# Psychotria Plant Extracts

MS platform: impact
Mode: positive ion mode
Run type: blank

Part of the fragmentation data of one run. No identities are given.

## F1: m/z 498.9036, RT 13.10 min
mzs = { 158.9625,161.0261,164.9364,226.9440,285.0272,298.9256,303.7938,357.2404,363.1481,413.2738,451.3741,474.0806,477.5668,496.3549 };
intensities = { 999,76,165,253,223,76,94,76,229,170,241,47,29,317 };

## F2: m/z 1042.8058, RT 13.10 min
mzs = { 111.9974,129.9758,158.9595,159.9702,199.7716,226.8588,226.9512,227.9587,249.9430,265.9733,288.9485,294.9415,362.9237,363.9374,430.9103,431.9175,433.9425,495.3489,498.8922,531.0302,531.2137,566.8833,587.5401,641.5455,696.6459,702.8374,703.8900,745.5254,770.8380,782.5583,794.9954,829.7676,838.8680,895.8110,925.1350,953.0071 };
intensities = { 97,117,112,112,110,125,999,214,147,125,100,167,580,142,453,100,97,110,184,90,105,262,169,92,112,90,100,97,100,112,125,112,90,105,92,97 };

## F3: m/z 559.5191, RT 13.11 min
mzs = { 156.0692,158.9693,216.9363,217.0829,218.9284,226.9531,278.0577,281.9443,282.2986,357.1539,358.1514,360.7248,438.3526,474.8436,521.3242,545.4456,549.6605,556.3299,556.5083,556.5787,557.3209,557.4319,557.5112,559.5234 };
intensities = { 260,195,344,195,234,221,272,91,240,201,208,143,195,234,201,195,130,234,260,272,175,474,311,999 };

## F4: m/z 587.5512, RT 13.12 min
mzs = { 158.9668,193.0080,200.9519,221.0537,360.9022,362.0034,384.3077,385.1822,404.7884,405.9585,420.8866,434.1164,439.7870,450.1061,453.6812,455.4975,463.4797,466.2174,466.9784,475.4290,488.5240,504.1224,511.2347,523.7898,529.8610,550.5049,554.3608,564.3670,570.4686,575.4805,577.3680,583.8422,585.4283,585.4929,585.9409,587.5480 };
intensities = { 11,12,12,11,11,11,10,12,11,12,14,15,11,11,10,10,11,11,12,14,12,10,13,16,11,11,11,11,11,13,11,10,15,10,11,999 };

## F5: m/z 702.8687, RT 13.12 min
mzs = { 95.0924,99.9248,129.0606,129.9860,140.1702,158.9642,160.9704,182.8321,204.0589,212.8486,219.7831,226.9486,227.9556,229.7607,257.9190,259.9078,265.1772,265.9557,362.9355,368.8823,378.2723,430.9147,491.2905,537.3365,545.4174,558.2888,566.8331,603.7015,632.2728,635.4095,657.7577,669.4628,699.5114,699.5588,700.6489,701.1389 };
intensities = { 105,122,146,92,124,780,89,116,105,157,86,999,205,92,116,95,92,213,173,84,73,86,103,76,127,73,73,103,124,92,178,78,146,86,89,127 };

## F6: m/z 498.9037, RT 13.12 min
mzs = { 125.0183,142.0948,147.1135,158.9614,160.1709,172.1083,184.8922,226.9468,252.8713,288.2856,294.0897,353.7989,397.2397,457.2918,497.3572 };
intensities = { 225,130,245,999,65,155,195,375,165,105,165,120,155,205,165 };

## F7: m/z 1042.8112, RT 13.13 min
mzs = { 120.1268,158.9631,219.0549,226.0619,226.9514,227.9587,228.9583,265.9628,294.9368,296.9432,301.2078,304.7765,362.6853,362.9285,389.0198,415.4045,430.9171,431.9167,469.9076,498.8980,499.3833,525.1800,528.1580,566.9007,578.3536,580.9795,641.4694,667.3942,676.8885,702.8796,727.5222,746.1064,857.3221,914.6069,958.4210,998.6572 };
intensities = { 178,329,164,160,999,191,213,178,235,164,240,182,160,377,169,164,528,164,204,222,182,169,169,200,151,182,173,155,160,151,151,160,186,195,209,155 };

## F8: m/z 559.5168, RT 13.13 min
mzs = { 119.0386,129.9870,204.1413,221.1780,222.2626,226.9516,265.2194,280.0890,296.3022,320.0995,332.0054,422.7670,426.7993,478.2844,494.3966,499.5257,521.1103,524.3639,529.2244,533.9968,548.6806,556.4656,557.4003,557.4415,559.5128 };
intensities = { 134,142,145,59,51,173,205,161,106,126,106,142,94,126,98,71,142,122,47,161,51,157,71,496,999 };

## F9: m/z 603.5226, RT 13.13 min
mzs = { 105.9068,126.0374,129.9845,158.9641,159.9745,165.9962,178.7990,179.0027,179.0226,179.9852,180.9838,180.9940,182.9559,182.9963,193.0135,194.9957,195.9946,196.9875,197.0086,199.9825,210.9929,214.0029,226.9508,229.0043,249.0991,260.8617,266.9758,281.0959,283.1083,284.1071,297.1044,329.2261,333.1669,483.5569,601.4532,601.4849 };
intensities = { 360,352,729,418,377,344,426,901,344,344,344,442,336,352,336,999,344,401,672,344,581,606,941,369,524,344,344,352,393,442,328,352,369,328,467,581 };

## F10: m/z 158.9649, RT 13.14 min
mzs = { 115.0061,131.0648,132.0648,143.0597,144.0828,145.0791,146.0851 };
intensities = { 211,206,221,242,288,283,999 };

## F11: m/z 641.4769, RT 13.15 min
mzs = { 129.9916,137.0081,138.0154,153.0026,155.0167,156.1363,158.9642,170.0051,180.9826,187.0572,221.1040,227.2156,238.9528,270.0416,283.3060,284.8457,288.1539,320.8692,338.0894,368.9053,373.0608,390.3007,398.0376,403.2204,405.9065,406.9136,407.3232,415.3398,431.9298,489.3824,605.8407,622.4425,630.0979,639.3830,639.4385,641.4831 };
intensities = { 311,509,251,245,258,251,278,377,304,278,225,285,390,311,251,338,298,258,258,232,225,225,331,245,258,304,251,265,251,245,285,265,238,430,344,999 };

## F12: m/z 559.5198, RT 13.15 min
mzs = { 150.0929,158.9542,173.1334,182.8994,226.9514,236.0695,240.9197,306.9378,323.2730,338.1663,357.1237,376.4051,381.4532,398.2163,431.7850,541.3997,556.2922,557.3818,557.4622,557.6073,557.7155,559.5173 };
intensities = { 175,146,125,171,132,18,157,103,78,139,136,107,136,57,93,175,136,168,121,125,114,999 };

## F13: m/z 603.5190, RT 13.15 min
mzs = { 116.8813,158.9627,162.9791,164.9856,165.9828,179.0002,180.9827,194.9933,195.0179,196.0016,197.0114,197.9892,198.0116,198.9846,199.9741,199.9938,210.9892,213.0173,213.9972,214.9790,216.9981,219.0314,221.0123,224.0377,226.9514,229.0028,230.0046,265.9658,279.0954,281.1026,331.1792,336.7550,558.3978,563.3417,570.3785,601.4659 };
intensities = { 251,263,234,559,634,811,999,280,234,268,234,308,382,388,291,228,434,405,285,400,268,257,245,240,268,474,240,228,263,228,251,348,240,268,263,451 };

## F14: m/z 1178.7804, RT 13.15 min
mzs = { 147.9573,158.9627,197.9752,200.9480,209.2288,216.9245,226.9516,227.1766,265.9617,294.9348,297.9868,308.3586,311.0170,355.0880,362.9285,369.2074,430.9159,432.9106,437.2073,441.1154,495.8627,498.7921,498.9014,559.5068,566.8980,567.8692,587.5613,615.9003,626.8996,634.8829,635.8784,702.8415,787.5050,809.7943,906.8350,922.9567 };
intensities = { 161,200,165,161,156,204,999,217,221,395,230,217,156,156,261,165,730,191,213,156,182,178,391,195,182,169,156,156,169,265,252,235,178,209,165,165 };

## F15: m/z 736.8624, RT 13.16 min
mzs = { 129.9916,135.0064,158.9621,161.1043,173.0732,184.8886,197.0103,199.1391,200.9463,221.9750,226.9474,265.9651,301.2073,314.0994,329.2442,330.2309,343.8446,362.9188,362.9470,394.9029,430.9038,458.2885,465.3285,478.3325,534.2500,537.4890,587.5562,635.5101,653.1821,665.5577,667.5024,672.5306,733.4343,733.5414,734.5321,734.5410 };
intensities = { 525,288,719,288,432,279,364,449,262,296,999,313,330,372,398,271,288,728,347,288,347,322,415,279,305,406,262,271,406,262,313,296,288,660,296,279 };

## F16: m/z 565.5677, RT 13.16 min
mzs = { 108.8561,123.1230,132.9883,151.8857,158.9651,158.9944,159.9797,172.8796,193.0856,195.1042,196.0979,208.7599,226.9515,227.9585,262.0527,262.2557,267.2851,281.3008,282.2802,283.2848,294.8790,299.3074,299.9176,309.3270,309.9756,310.1981,310.3094,310.8909,311.3142,312.3125,327.3395,329.3409,362.1552,532.8574,562.8084,563.3232 };
intensities = { 73,72,85,54,282,74,70,50,55,74,84,63,407,73,48,70,48,94,878,276,61,69,58,124,81,58,999,62,535,74,69,58,51,80,72,61 };

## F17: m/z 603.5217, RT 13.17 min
mzs = { 107.9692,129.9882,158.9618,164.9833,166.0759,179.0021,180.9831,180.9991,184.9970,194.9960,195.9953,196.9757,197.0141,197.9941,198.9915,200.0052,205.0183,208.1134,210.9954,212.9820,213.0032,216.9862,226.9525,227.9664,229.9993,249.0783,251.0834,264.0958,267.0861,292.9409,295.8813,297.1047,337.1461,341.0383,393.2279,601.4802 };
intensities = { 188,312,238,261,243,500,999,353,188,362,316,183,183,197,225,225,188,202,403,197,586,197,445,243,225,651,234,211,206,188,211,252,197,243,188,197 };

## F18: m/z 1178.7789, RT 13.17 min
mzs = { 157.0654,158.9593,198.9707,216.9328,226.1430,226.9511,227.9454,230.8090,265.9722,294.9488,362.9288,430.9128,431.9259,432.9068,457.8670,468.2227,498.8960,505.1736,524.8294,531.3332,559.5066,560.5113,566.8904,634.8600,641.4852,655.5704,676.7857,677.9045,719.9092,770.7719,770.8217,770.8604,778.8049,796.8093,815.0877,999.1678 };
intensities = { 238,392,262,256,202,999,244,280,232,309,666,934,232,250,208,202,327,214,202,196,232,226,351,268,220,220,220,214,262,232,232,315,285,256,208,208 };

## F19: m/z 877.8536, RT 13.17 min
mzs = { 129.9887,158.9647,198.9736,200.9481,226.9506,241.0063,243.9319,265.9609,266.9761,270.9878,294.9405,301.2081,336.9296,354.9833,362.7767,401.9381,430.8429,430.9007,443.9334,456.8157,469.9254,525.8330,543.2494,587.5524,588.5073,588.5798,601.2205,621.3658,642.8470,678.8843,795.0125,850.0714,855.8376,875.0598,875.1422,875.5249 };
intensities = { 438,999,191,264,550,202,185,959,236,219,236,196,303,213,213,236,202,241,219,236,230,191,213,275,208,219,202,191,219,191,292,202,191,286,191,230 };

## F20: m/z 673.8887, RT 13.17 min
mzs = { 108.0829,129.9876,135.0042,158.9621,159.9747,168.0258,173.0079,197.9731,200.8590,200.9554,221.9662,226.9519,243.9444,252.8684,265.9679,266.9558,284.2718,294.9303,311.3051,313.3064,405.2534,419.2635,425.2756,447.2946,539.3875,588.5750,627.2538,636.3739,639.4000,640.2004,640.9636,641.4391,641.9793,647.4575,669.9323,670.4681 };
intensities = { 398,430,354,999,387,494,398,881,354,430,387,988,591,494,548,376,387,440,419,601,516,473,569,376,398,440,451,494,387,462,505,526,430,548,419,516 };

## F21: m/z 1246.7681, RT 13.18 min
mzs = { 158.9653,198.9539,199.9968,216.9252,217.0361,221.1871,226.9521,259.7637,265.9715,294.9380,336.9342,362.9291,430.9083,430.9798,433.9261,457.0242,463.0818,473.1841,498.8929,566.8978,566.9354,587.5179,588.5363,634.8651,702.8640,703.8744,726.9165,770.8369,770.8880,816.3951,838.8187,906.8403,914.6138,943.9357,981.5052,1160.6913 };
intensities = { 190,177,185,173,185,185,885,194,173,384,177,999,640,228,198,190,207,190,240,384,177,164,181,430,261,236,169,287,152,152,173,185,164,164,152,156 };

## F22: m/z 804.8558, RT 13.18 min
mzs = { 129.9860,130.0053,138.8562,158.9652,212.9911,214.0061,226.9587,227.0238,227.9574,228.9712,244.2273,294.9508,317.9420,321.9256,329.2336,329.2589,344.9270,362.9211,365.1232,378.3075,401.0375,401.9442,430.9097,465.2043,498.9193,507.1349,566.8834,631.1030,703.9092,733.4940,777.8276,783.5667,784.1740,785.8860,802.8885,803.0295 };
intensities = { 425,440,313,552,268,365,805,373,365,403,268,320,388,268,320,291,283,320,373,268,328,455,999,902,313,343,358,291,410,276,306,313,276,291,395,276 };

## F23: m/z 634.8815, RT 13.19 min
mzs = { 158.9637,182.8939,184.8924,184.9236,203.0451,209.0818,226.9520,227.0055,227.9691,236.9754,281.2994,282.2777,287.1512,294.9641,297.9214,310.3153,311.2906,320.8583,333.9337,335.2043,362.9088,362.9378,374.3033,393.1169,395.2903,430.9084,499.2675,519.3578,569.4801,598.3780,601.4833,604.9246,615.8999,631.4672,631.5722,632.9284 };
intensities = { 987,81,79,102,79,91,999,70,100,109,93,79,88,77,84,205,91,132,84,95,70,100,102,77,84,74,93,86,93,86,77,109,95,102,112,86 };

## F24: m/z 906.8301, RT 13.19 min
mzs = { 103.9841,146.8987,158.9633,161.0183,200.9434,226.9506,227.9601,242.9286,243.9316,285.9349,294.9260,298.9907,301.2008,304.1683,341.2695,362.9323,385.1587,397.0892,430.9137,431.8922,431.9258,432.9101,437.1862,437.2320,438.1730,465.2165,491.3609,498.9058,523.3206,577.3445,587.5461,653.4971,714.7004,843.0112,886.8673,903.5470 };
intensities = { 63,67,485,65,74,999,70,139,65,100,76,87,68,76,76,470,78,98,363,70,63,74,89,67,74,70,72,104,96,70,78,72,67,85,83,85 };

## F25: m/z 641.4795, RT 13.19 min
mzs = { 119.0125,121.0171,129.9847,137.0096,148.0032,153.0014,154.0072,155.0265,158.9673,217.0965,226.9517,244.9772,251.0105,265.9704,279.1670,283.2656,302.2241,311.3784,312.3044,343.1214,357.2025,371.1391,373.2874,391.3031,401.9302,441.3367,485.2827,553.3055,625.2109,632.6630,635.3994,639.3475,639.5602,639.8622,639.9277 };
intensities = { 467,309,325,349,254,428,317,357,301,333,999,301,364,357,444,309,341,364,380,269,261,388,269,285,261,380,261,325,285,301,269,467,269,364,349 };

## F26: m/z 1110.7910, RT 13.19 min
mzs = { 132.9858,142.9406,158.9607,170.1140,226.9525,227.9631,230.1983,242.9215,251.7963,256.0143,265.9491,302.2068,336.9155,362.9293,364.4384,430.9122,431.9016,446.9951,450.8368,488.8665,498.8934,530.8600,532.1448,534.1346,566.9008,583.8709,588.5934,594.4263,619.5357,702.9073,703.8660,705.5250,708.2184,858.4761,922.8049,980.3694 };
intensities = { 130,116,185,111,999,108,113,130,100,102,113,100,105,600,133,446,174,111,111,102,227,100,100,116,188,113,105,127,122,111,113,127,102,116,105,102 };

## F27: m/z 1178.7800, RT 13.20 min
mzs = { 158.9647,197.9779,218.9252,226.9535,228.9528,233.0699,236.1091,242.9317,255.9315,265.9630,294.9406,295.9391,317.9238,362.9230,364.9326,420.8757,430.9197,465.2389,500.9144,566.8891,587.5331,587.6088,605.9055,616.5817,634.8658,634.8796,635.8560,699.1165,720.8431,770.8483,878.8542,903.7983,940.8124,968.7692,1011.0036,1158.6699 };
intensities = { 293,151,161,999,131,118,165,121,161,161,367,118,182,410,118,161,733,161,121,397,151,121,135,188,188,215,151,151,124,124,148,161,178,121,128,182 };

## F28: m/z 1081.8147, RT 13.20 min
mzs = { 129.9893,156.0094,158.9640,176.0128,194.9150,200.9549,226.7806,226.9512,241.1667,242.9224,251.1430,265.9591,266.9855,294.9474,306.9027,336.9228,336.9557,362.9312,363.9409,367.3089,399.1102,404.8995,430.9313,443.9245,447.8864,447.9256,463.2011,469.9245,537.9110,587.5377,713.5303,1011.4910,1078.2622,1078.3081,1078.7069,1079.2556 };
intensities = { 330,330,511,275,409,307,346,999,291,354,322,393,283,291,307,330,275,551,315,268,315,307,677,315,338,378,315,275,275,315,268,315,881,268,275,283 };

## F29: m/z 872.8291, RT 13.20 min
mzs = { 129.9841,158.9666,193.0798,221.9778,224.1090,226.9531,227.9601,243.9512,265.9449,266.9562,304.1301,308.0963,314.1838,317.9096,346.0734,362.9487,430.9167,465.2079,466.8406,491.4668,499.8993,512.3152,543.4250,566.5913,573.1860,588.5607,589.5547,592.7922,593.8684,702.8156,742.5551,746.3183,766.5441,770.1190,847.6058,870.6484 };
intensities = { 136,209,204,164,141,999,191,200,223,186,154,141,164,241,145,186,141,168,141,159,173,263,164,191,150,154,159,154,168,195,141,236,186,145,204,186 };

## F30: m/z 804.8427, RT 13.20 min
mzs = { 129.9439,158.9640,176.0656,224.9441,226.9523,227.9511,265.9632,274.8739,301.2166,310.3222,329.2404,357.1272,361.2346,362.9265,363.9029,370.2060,374.8426,381.8535,401.9462,430.9066,434.8962,440.9479,467.2062,467.2880,491.3389,498.9074,508.9196,511.2121,587.5364,641.1315,662.6823,713.5037,764.1655,768.5512,772.5291,802.6449 };
intensities = { 351,289,324,296,813,310,276,262,358,338,255,351,344,517,255,282,407,241,441,338,303,276,255,248,282,276,248,303,310,248,999,303,262,310,248,262 };

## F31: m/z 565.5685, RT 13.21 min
mzs = { 99.8830,106.9313,144.1568,158.9637,174.9660,186.8938,189.9810,190.7884,191.9696,203.1982,217.9750,222.8296,226.9509,250.2196,281.2946,282.2789,283.2287,283.2859,284.2901,298.9218,299.2990,302.0160,309.3237,310.3096,310.3653,311.3083,312.3159,326.9511,327.2859,386.1636,421.2090,425.3119,532.3651,532.8606,563.3896,563.5916 };
intensities = { 45,37,39,361,49,46,51,41,42,45,37,43,187,44,79,999,40,221,41,41,79,39,212,700,42,266,85,44,46,39,48,38,56,42,41,39 };

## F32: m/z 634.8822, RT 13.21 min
mzs = { 110.9361,129.9779,135.0109,158.9623,158.9892,159.9769,162.9993,184.8884,209.2286,216.9331,221.2696,226.8615,226.8855,226.9497,227.9420,227.9630,265.9588,273.1310,283.2722,293.1040,299.3073,309.3230,310.3137,320.9402,353.2449,366.0892,441.3408,457.3426,496.3544,502.8583,594.4019,598.3827,610.7194,624.5690,632.4888,633.1586 };
intensities = { 161,146,149,483,108,146,105,91,100,94,100,108,94,999,105,111,114,94,94,100,94,126,126,82,111,85,120,114,123,97,82,129,152,117,114,117 };

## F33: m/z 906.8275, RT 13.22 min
mzs = { 158.9632,159.9704,197.9722,200.9461,218.9163,222.0460,226.9534,227.9502,265.9782,270.9906,294.9438,295.9595,307.9705,321.9393,352.9008,362.9271,371.1754,430.9087,431.9201,432.9340,437.1736,444.3018,468.3555,495.8268,498.9053,572.8572,587.5363,588.5692,631.8372,642.1548,703.5015,741.5356,742.4084,837.5244,904.1272,904.5641 };
intensities = { 269,174,104,104,117,117,999,250,114,107,155,168,149,133,174,576,111,452,101,114,107,136,152,152,104,104,117,120,107,111,120,149,114,145,123,120 };

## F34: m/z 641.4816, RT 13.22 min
mzs = { 121.0141,122.0255,131.9458,137.0070,138.0106,143.1691,153.0047,154.9992,155.0190,172.1056,172.9866,175.0582,213.0053,215.8469,226.9521,256.8652,282.2916,283.2498,283.2757,301.2111,321.0151,371.1610,392.3083,397.2157,411.1761,438.1896,448.3257,452.4144,488.2730,558.4061,574.3015,575.4993,615.0505,639.4395,639.5298,639.8973 };
intensities = { 999,430,557,883,465,523,708,430,604,465,418,372,383,476,465,500,500,546,465,465,430,976,476,453,488,581,523,500,418,546,476,418,546,418,453,465 };

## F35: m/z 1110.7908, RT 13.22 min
mzs = { 136.1093,158.9653,218.9134,226.9512,281.0356,294.9264,341.0157,362.1433,362.9297,363.9256,364.9290,401.9341,430.9221,431.9223,465.2079,486.7569,495.8490,498.8958,522.2283,537.9038,559.5354,566.8876,567.8663,587.5850,588.5595,605.8990,634.8788,661.9446,702.8607,718.8084,730.5312,738.0386,809.4481,826.8109,974.8307,1001.5394 };
intensities = { 218,205,205,999,172,167,177,232,906,205,163,158,688,190,167,181,237,362,158,200,158,409,190,228,167,163,283,246,186,163,163,186,172,163,167,172 };

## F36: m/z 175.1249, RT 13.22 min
mzs = { 116.0586,117.0534,119.0624,122.8712,131.0602,132.0727,133.0891,142.0473,142.1659,144.0755,144.1472,145.0761,146.0556,146.0785,148.1097,155.1033,158.1070,159.0936,160.1055,172.1056,175.1231 };
intensities = { 159,138,205,50,222,150,188,159,59,167,75,339,176,209,146,192,159,999,468,180,522 };

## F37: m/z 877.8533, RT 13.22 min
mzs = { 129.9597,129.9915,158.9748,167.1003,184.0369,200.9530,217.9574,221.7880,226.9515,252.8617,259.9815,264.9406,265.9612,321.1684,336.9217,354.8965,362.9221,400.9133,401.9364,408.3961,422.8731,430.9054,444.8306,472.8951,481.9037,491.8815,566.8992,582.8901,595.3243,608.8862,631.8622,700.8224,702.5886,853.2297,874.1048,874.5756 };
intensities = { 360,475,450,393,360,410,319,410,999,352,319,450,941,303,426,328,295,393,696,328,369,287,287,410,442,295,295,311,295,303,410,328,311,336,344,303 };

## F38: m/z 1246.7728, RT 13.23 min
mzs = { 129.9886,158.9649,161.0183,171.0578,200.9264,226.9532,268.9565,292.9609,294.9306,350.2810,362.9248,368.8477,369.1994,430.9144,447.8960,467.0986,473.0752,531.8738,553.5208,566.8876,566.9418,572.8858,587.5648,588.5595,629.3632,634.8831,641.4893,689.5818,702.8629,716.9847,750.5652,770.8370,844.8323,1121.8403,1244.1927,1244.3138 };
intensities = { 103,266,106,132,103,999,121,116,114,98,225,90,106,323,95,95,108,103,108,175,101,93,121,111,95,256,134,106,160,129,106,150,121,114,114,95 };

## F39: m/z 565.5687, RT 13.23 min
mzs = { 99.0176,121.9639,158.8763,158.9646,182.9478,193.8466,207.9380,226.9499,241.1080,264.0149,280.8922,281.2957,282.2785,283.2834,284.2774,292.2834,297.8561,299.3025,300.3171,309.3201,310.1259,310.3109,310.3677,311.3116,312.3112,327.3472,328.3493,329.3198,375.2511,563.3743 };
intensities = { 39,48,42,268,40,50,41,277,38,38,39,67,740,272,46,37,37,118,59,113,57,999,48,246,66,75,68,38,36,57 };

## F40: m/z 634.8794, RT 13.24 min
mzs = { 139.0768,158.0820,158.9644,159.1297,162.9460,171.0576,198.0171,200.9575,207.0206,226.9535,227.8789,227.9665,232.9240,265.9620,281.2860,282.2716,283.1216,283.2788,284.8690,294.9435,299.3198,301.3217,309.3167,310.3044,362.9164,430.2104,439.1651,475.0556,598.3828,617.6348,631.8773,632.5579,633.3540 };
intensities = { 122,58,745,101,150,107,113,101,122,999,125,98,107,122,98,116,110,101,131,168,217,110,89,140,79,76,73,76,92,104,144,92,101 };
